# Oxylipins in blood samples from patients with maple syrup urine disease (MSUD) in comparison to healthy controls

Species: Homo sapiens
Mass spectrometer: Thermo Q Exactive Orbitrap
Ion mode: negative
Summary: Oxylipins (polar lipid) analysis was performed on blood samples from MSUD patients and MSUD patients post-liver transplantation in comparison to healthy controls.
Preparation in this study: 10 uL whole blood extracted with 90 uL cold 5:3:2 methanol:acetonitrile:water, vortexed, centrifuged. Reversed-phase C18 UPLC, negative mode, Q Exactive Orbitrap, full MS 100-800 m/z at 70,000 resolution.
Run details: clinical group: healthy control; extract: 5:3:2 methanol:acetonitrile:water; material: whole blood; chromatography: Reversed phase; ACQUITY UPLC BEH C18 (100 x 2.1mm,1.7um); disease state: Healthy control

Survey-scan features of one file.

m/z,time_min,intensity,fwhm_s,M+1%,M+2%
114.055,0.76,9.6e4,4,-,-
450.877,0.76,9.5e4,4,-,-
207.014,0.77,4.7e5,6,-,-
176.935,0.77,3.9e5,5,-,-
170.892,0.77,3.2e5,5,-,-
216.928,0.77,1.9e5,5,-,-
321.064,0.77,9.0e4,2,-,-
639.131,0.78,3.2e5,5,33,-
349.005,0.78,2.7e5,5,-,-
566.051,0.78,1.9e5,5,33,-
605.156,0.78,1.7e5,4,-,-
232.893,0.78,1.5e5,5,-,-
277.024,0.78,1.5e5,3,-,-
439.927,0.78,1.4e5,5,-,-
466.999,0.78,1.1e5,5,-,-
355.065,0.78,9.6e4,4,-,-
543.945,0.78,7.6e4,3,-,-
302.052,0.78,6.6e4,3,-,-
315.042,0.78,4.2e5,5,-,-
606.075,0.78,3.6e5,6,-,-
604.070,0.78,3.0e5,6,22,-
194.946,0.78,2.9e5,4,-,-
621.130,0.78,2.6e5,5,-,-
692.042,0.78,2.3e5,4,-,-
162.841,0.78,1.8e5,5,-,-
159.113,0.78,1.5e5,5,-,-
157.097,0.78,1.3e5,4,-,-
118.926,0.78,1.3e5,3,-,-
381.969,0.78,1.2e5,4,-,-
743.071,0.78,7.6e4,3,-,-
289.069,0.78,7.5e4,3,-,-
464.960,0.78,6.9e4,4,-,-
360.971,0.79,4.2e5,6,-,-
445.018,0.79,4.0e5,5,-,-
461.082,0.79,3.5e5,4,-,-
636.086,0.79,3.1e5,4,22,-
479.929,0.79,2.9e5,5,-,-
193.815,0.79,2.8e5,6,-,-
344.017,0.79,2.8e5,6,-,-
241.012,0.79,2.2e5,6,-,-
261.073,0.79,1.5e5,6,-,-
256.015,0.79,1.5e5,5,-,-
313.054,0.79,1.4e5,3,-,-
157.061,0.79,1.2e5,4,-,-
357.996,0.79,1.1e5,4,-,-
636.123,0.79,8.5e4,3,-,-
583.174,0.79,7.8e4,4,-,-
501.952,0.79,7.6e4,3,-,-
612.999,0.79,7.3e4,3,-,-
640.093,0.79,7.2e4,3,-,-
596.875,0.79,6.8e4,3,-,-
362.929,0.79,6.5e4,3,-,-
300.005,0.79,5.6e5,7,-,-
308.978,0.79,5.1e5,5,-,-
379.972,0.79,4.3e5,5,-,-
285.989,0.79,3.6e5,7,-,-
367.010,0.79,2.7e5,7,-,-
404.043,0.79,2.6e5,4,-,-
344.012,0.79,2.5e5,5,-,-
152.011,0.79,2.4e5,5,-,-
411.031,0.79,2.4e5,4,-,-
674.041,0.79,2.3e5,5,38,-
211.001,0.79,2.2e5,6,-,-
294.091,0.79,2.0e5,5,-,-
588.075,0.79,1.9e5,6,-,-
658.068,0.79,1.8e5,4,-,-
246.941,0.79,1.8e5,5,-,-
477.076,0.79,1.7e5,4,-,-
709.119,0.79,1.7e5,4,-,-
609.954,0.79,1.7e5,5,-,-
380.016,0.79,1.6e5,5,-,-
318.512,0.79,1.6e5,4,-,-
497.045,0.79,1.6e5,6,-,-
631.080,0.79,1.4e5,4,-,-
158.924,0.79,1.2e5,5,-,-
594.999,0.79,1.2e5,4,-,-
579.026,0.79,1.2e5,4,-,-
688.997,0.79,1.1e5,3,-,-
683.991,0.79,1.1e5,4,-,-
180.855,0.79,9.4e4,2,-,-
496.044,0.79,8.8e4,4,-,-
772.018,0.79,7.7e4,3,-,-
486.944,0.79,7.4e4,2,-,-
718.113,0.79,7.1e4,2,-,-
653.062,0.79,6.5e4,2,-,-
351.997,0.80,2.6e5,6,-,-
368.009,0.80,2.6e5,7,-,-
427.005,0.80,2.4e5,4,-,-
594.877,0.80,1.7e5,5,-,-
216.918,0.80,1.7e5,4,-,-
448.987,0.80,1.4e5,4,-,-
143.081,0.80,9.0e4,4,-,-
384.912,0.80,7.8e4,3,-,-
442.018,0.80,7.5e4,3,-,-
448.004,0.80,7.3e4,3,-,-
400.874,0.80,6.8e4,3,-,-
232.883,0.80,1.3e5,3,-,-
194.936,0.81,1.4e5,4,-,-
362.919,0.81,1.3e5,4,-,-
194.927,0.81,1.1e5,3,-,-
216.909,0.81,1.0e5,3,-,-
436.955,0.82,7.7e4,3,-,-
120.019,0.86,2.8e5,7,-,-
105.018,0.86,2.0e5,1,-,-
119.034,0.87,6.0e5,2,-,-
364.119,0.87,5.7e5,2,-,-
476.135,0.87,5.5e5,2,-,-
147.066,0.87,5.3e5,23,-,-
373.210,0.87,5.0e5,2,-,-
212.056,0.87,5.0e5,2,-,-
478.151,0.87,4.7e5,2,-,-
197.031,0.87,4.6e5,2,-,-
187.041,0.87,4.5e5,1,-,-
114.018,0.87,4.5e5,12,-,-
332.093,0.87,4.3e5,2,-,-
129.018,0.87,4.1e5,2,-,-
288.120,0.87,4.0e5,2,-,-
356.112,0.87,4.0e5,2,-,-
239.059,0.87,4.0e5,2,-,-
181.000,0.87,3.8e5,2,-,-
214.072,0.87,3.3e5,2,-,-
142.050,0.87,3.3e5,3,-,-
423.153,0.87,3.1e5,2,-,-
272.089,0.87,3.1e5,2,-,-
168.066,0.87,3.0e5,2,-,-
201.037,0.87,2.9e5,2,-,-
116.034,0.87,2.9e5,4,-,-
160.060,0.87,2.8e5,2,-,-
261.055,0.87,2.8e5,2,-,-
129.029,0.87,2.7e5,25,-,-
185.056,0.87,2.7e5,3,-,-
450.156,0.87,2.5e5,2,-,-
196.061,0.87,2.4e5,2,-,-
144.029,0.87,2.4e5,2,-,-
187.072,0.87,2.3e5,14,-,-
235.072,0.87,2.2e5,1,-,-
376.119,0.87,2.1e5,2,-,-
293.115,0.87,2.0e5,1,-,-
304.061,0.87,1.9e5,2,-,-
213.026,0.87,1.9e5,1,-,-
404.043,0.87,1.9e5,2,-,-
362.102,0.87,1.9e5,3,-,-
302.052,0.87,1.7e5,2,-,-
187.001,0.87,1.7e5,1,-,-
261.099,0.87,1.7e5,5,-,-
322.071,0.87,1.5e5,1,-,-
230.068,0.87,1.5e5,7,-,-
111.007,0.87,1.3e5,2,-,-
141.055,0.87,1.2e5,1,-,-
148.043,0.87,1.1e5,1,-,-
233.078,0.87,6.0e5,13,-,-
187.061,0.87,5.9e5,4,-,-
633.128,0.87,5.8e5,4,23,-
147.044,0.87,5.8e5,2,-,-
300.005,0.87,5.6e5,9,-,-
151.050,0.87,5.6e5,63,-,-
649.101,0.87,5.5e5,3,21,-
189.077,0.87,5.3e5,9,-,-
108.019,0.87,5.2e5,24,-,-
132.029,0.87,5.2e5,8,-,-
153.066,0.87,4.9e5,61,-,-
320.063,0.87,4.9e5,2,-,-
119.024,0.87,4.8e5,9,-,-
184.061,0.87,4.7e5,3,-,-
476.171,0.87,4.7e5,2,-,-
155.045,0.87,4.6e5,6,-,-
245.114,0.87,4.6e5,2,-,-
448.140,0.87,4.6e5,2,-,-
178.061,0.87,4.2e5,9,-,-
180.077,0.87,4.0e5,25,-,-
112.039,0.87,4.0e5,21,-,-
259.130,0.87,3.8e5,2,-,-
328.059,0.87,3.8e5,2,-,-
277.015,0.87,3.7e5,1,-,-
123.019,0.87,3.5e5,10,-,-
146.982,0.87,3.5e5,3,-,-
188.002,0.87,3.5e5,2,-,-
151.061,0.87,3.4e5,7,-,-
157.061,0.87,3.3e5,25,-,-
305.069,0.87,3.3e5,3,-,-
492.166,0.87,3.3e5,2,-,-
434.160,0.87,3.2e5,2,-,-
205.072,0.87,3.2e5,7,-,-
172.027,0.87,3.2e5,5,-,-
652.194,0.87,3.2e5,2,-,-
485.135,0.87,3.1e5,2,-,-
474.155,0.87,3.1e5,2,-,-
169.061,0.87,3.1e5,15,-,-
384.107,0.87,3.0e5,2,-,-
110.023,0.87,3.0e5,9,-,-
150.055,0.87,3.0e5,2,-,-
273.073,0.87,2.9e5,7,-,-
227.104,0.87,2.9e5,2,-,-
506.182,0.87,2.9e5,2,-,-
145.013,0.87,2.7e5,2,-,-
163.027,0.87,2.7e5,3,-,-
709.116,0.87,2.6e5,3,-,-
473.135,0.87,2.5e5,2,-,-
488.171,0.87,2.5e5,2,-,-
173.046,0.87,2.5e5,6,-,-
229.012,0.87,2.4e5,8,-,-
101.023,0.87,2.4e5,3,-,-
222.030,0.87,2.4e5,2,-,-
275.018,0.87,2.3e5,9,-,-
413.241,0.87,2.3e5,2,-,-
360.088,0.87,2.3e5,2,-,-
247.093,0.87,2.2e5,6,-,-
149.035,0.87,2.2e5,7,-,-
446.161,0.87,2.2e5,3,-,-
432.145,0.87,2.2e5,2,-,-
389.061,0.87,2.2e5,6,-,-
231.088,0.87,2.2e5,3,-,-
182.056,0.87,2.2e5,6,-,-
207.014,0.87,2.2e5,8,-,-
232.084,0.87,2.1e5,4,-,-
190.038,0.87,2.1e5,4,-,-
202.038,0.87,2.0e5,3,-,-
172.062,0.87,2.0e5,8,-,-
689.996,0.87,2.0e5,3,-,-
142.061,0.87,2.0e5,3,-,-
144.065,0.87,1.9e5,61,-,-
434.124,0.87,1.9e5,2,-,-
170.056,0.87,1.9e5,7,-,-
161.011,0.87,1.9e5,4,-,-
199.072,0.87,1.9e5,3,-,-
213.088,0.87,1.8e5,8,-,-
167.045,0.87,1.7e5,6,-,-
518.182,0.87,1.7e5,3,-,-
529.125,0.87,1.7e5,2,-,-
162.956,0.87,1.7e5,3,-,-
175.027,0.87,1.7e5,1,-,-
217.072,0.87,1.7e5,7,-,-
177.040,0.87,1.7e5,4,-,-
269.088,0.87,1.7e5,1,-,-
370.127,0.87,1.7e5,1,-,-
376.082,0.87,1.7e5,2,-,-
122.060,0.87,1.7e5,2,-,-
184.072,0.87,1.7e5,13,-,-
229.072,0.87,1.6e5,2,-,-
188.057,0.87,1.5e5,6,-,-
478.187,0.87,1.5e5,2,-,-
173.056,0.87,1.4e5,3,-,-
548.192,0.87,1.4e5,1,-,-
208.072,0.87,1.4e5,10,-,-
153.029,0.87,1.4e5,8,-,-
275.054,0.87,1.4e5,5,-,-
163.050,0.87,1.4e5,11,-,-
171.040,0.87,1.4e5,2,-,-
126.018,0.87,1.3e5,6,-,-
271.070,0.87,1.3e5,2,-,-
217.012,0.87,1.3e5,1,-,-
211.001,0.87,1.2e5,21,-,-
233.012,0.87,1.2e5,2,-,-
208.983,0.87,1.2e5,3,-,-
145.061,0.88,5.8e5,8,-,-
133.039,0.88,4.7e5,9,-,-
346.056,0.88,3.8e5,9,-,-
315.042,0.88,3.1e5,9,-,-
692.042,0.88,2.3e5,9,-,-
177.022,0.88,2.2e5,2,-,-
157.011,0.88,2.1e5,3,-,-
232.059,0.88,1.9e5,3,-,-
198.040,0.88,1.7e5,3,-,-
316.151,0.88,1.7e5,2,-,-
181.072,0.88,1.4e5,8,-,-
419.925,0.88,1.3e5,5,-,-
204.054,0.88,1.3e5,4,-,-
671.085,0.88,1.3e5,2,-,-
148.979,0.88,1.3e5,2,-,-
420.974,0.88,1.3e5,5,-,-
157.097,0.88,1.2e5,2,-,-
188.045,0.88,1.1e5,2,-,-
495.042,0.88,1.1e5,21,-,-
558.065,0.89,5.9e5,15,-,-
417.928,0.89,3.4e5,5,-,-
376.945,0.89,3.1e5,9,-,-
166.050,0.89,3.0e5,7,-,-
175.072,0.89,2.3e5,17,-,-
445.018,0.89,2.3e5,5,-,-
404.999,0.89,2.1e5,7,-,-
606.075,0.89,2.1e5,9,-,-
142.040,0.89,1.6e5,8,-,-
151.070,0.89,1.6e5,24,-,-
479.931,0.89,1.5e5,4,-,-
158.035,0.89,1.3e5,8,-,-
244.085,0.89,1.2e5,6,-,-
455.902,0.89,1.2e5,3,-,-
156.040,0.89,1.1e5,6,-,-
104.024,0.89,8.8e4,5,-,-
168.990,0.89,5.7e5,9,-,-
163.839,0.89,3.9e5,5,-,-
335.048,0.89,3.1e5,12,-,-
497.045,0.89,2.6e5,21,-,-
379.972,0.89,2.5e5,7,-,-
384.996,0.89,2.5e5,7,-,-
110.898,0.89,2.4e5,5,-,-
604.070,0.89,2.3e5,16,-,-
385.957,0.89,2.2e5,4,-,-
403.950,0.89,1.8e5,8,-,-
170.892,0.89,1.7e5,7,-,-
588.076,0.89,1.7e5,13,-,-
453.905,0.89,1.6e5,4,-,-
171.005,0.89,1.6e5,8,-,-
742.069,0.89,1.6e5,21,-,-
226.976,0.89,1.3e5,2,-,-
401.954,0.90,4.9e5,10,-,-
367.010,0.90,4.7e5,18,-,-
136.890,0.90,4.6e5,6,-,-
368.009,0.90,4.6e5,18,-,-
504.166,0.90,4.5e5,3,-,-
165.836,0.90,3.5e5,5,-,-
243.087,0.90,3.1e5,3,-,-
351.022,0.90,2.8e5,6,-,-
132.945,0.90,2.7e5,7,-,-
369.983,0.90,2.3e5,8,-,-
170.901,0.90,2.3e5,6,-,-
636.086,0.90,2.1e5,7,-,-
137.045,0.90,2.1e5,8,-,-
207.088,0.90,2.0e5,19,-,-
463.955,0.90,2.0e5,10,-,-
196.072,0.90,2.0e5,9,-,-
411.031,0.90,1.9e5,8,-,-
214.048,0.90,1.8e5,21,-,-
194.946,0.90,1.7e5,9,-,-
241.012,0.90,1.5e5,30,-,-
256.015,0.90,1.3e5,13,-,-
209.067,0.90,1.3e5,5,-,-
183.015,0.90,1.2e5,5,-,-
156.915,0.90,1.2e5,8,-,-
639.131,0.90,1.2e5,5,-,-
506.992,0.90,9.5e4,2,-,-
113.034,0.90,6.0e5,22,-,-
138.066,0.90,5.9e5,25,-,-
152.045,0.90,5.8e5,7,-,-
154.927,0.90,4.6e5,10,-,-
160.051,0.90,4.3e5,8,-,-
157.051,0.90,4.1e5,8,-,-
133.051,0.90,4.1e5,20,-,-
177.077,0.90,4.1e5,22,-,-
154.918,0.90,3.9e5,10,-,-
138.030,0.90,3.7e5,6,-,-
135.055,0.90,3.4e5,62,-,-
219.088,0.90,3.3e5,6,-,-
193.072,0.90,3.3e5,7,-,-
146.035,0.90,3.2e5,7,-,-
144.056,0.90,3.2e5,20,-,-
141.029,0.90,3.2e5,7,-,-
126.030,0.90,2.8e5,17,-,-
143.070,0.90,2.8e5,4,-,-
261.038,0.90,2.6e5,7,-,-
191.057,0.90,2.5e5,7,-,-
162.841,0.90,2.1e5,5,-,-
194.056,0.90,1.9e5,6,-,-
190.073,0.90,1.7e5,7,-,-
168.040,0.90,1.5e5,7,-,-
190.061,0.90,1.5e5,13,-,-
264.966,0.90,1.1e5,2,-,-
167.833,0.90,1.1e5,4,-,-
195.113,0.91,4.1e5,3,-,-
348.998,0.91,2.3e5,16,-,-
437.930,0.91,1.8e5,6,-,-
164.839,0.91,1.7e5,4,-,-
167.056,0.91,1.4e5,6,-,-
232.883,0.91,1.3e5,8,-,-
199.804,0.91,4.3e5,7,-,-
462.156,0.91,1.7e5,5,-,-
216.928,0.91,1.3e5,14,-,-
202.073,0.92,2.7e5,7,-,-
158.924,0.92,1.1e5,27,-,-
118.050,0.92,1.1e5,12,-,-
201.801,0.92,1.1e5,4,-,-
149.046,0.92,4.7e5,8,-,-
131.035,0.92,4.5e5,23,-,-
161.046,0.92,3.6e5,6,-,-
116.024,0.92,3.4e5,9,-,-
340.993,0.92,2.0e5,22,-,-
176.046,0.92,1.9e5,6,-,-
194.936,0.92,1.7e5,13,-,-
148.949,0.92,1.7e5,166,-,-
228.089,0.92,1.5e5,8,-,-
162.019,0.92,1.3e5,2,-,-
156.056,0.92,1.3e5,7,-,-
188.856,0.92,9.8e4,9,-,-
406.166,0.93,5.0e5,5,23,-
150.030,0.93,3.0e5,8,-,-
217.065,0.93,2.0e5,3,-,-
281.107,0.93,1.9e5,3,-,-
154.897,0.93,1.6e5,9,-,-
196.894,0.93,1.2e5,31,-,-
221.068,0.93,1.1e5,4,-,-
156.924,0.94,1.8e5,8,-,-
240.051,0.94,1.1e5,2,-,-
139.061,0.94,9.0e4,3,-,-
201.077,0.94,3.1e5,9,-,-
245.130,0.94,2.9e5,4,-,-
176.935,0.94,2.6e5,34,-,-
216.089,0.94,2.3e5,7,-,-
102.955,0.94,1.5e5,169,-,-
490.187,0.94,1.5e5,7,-,-
291.135,0.94,1.4e5,3,-,-
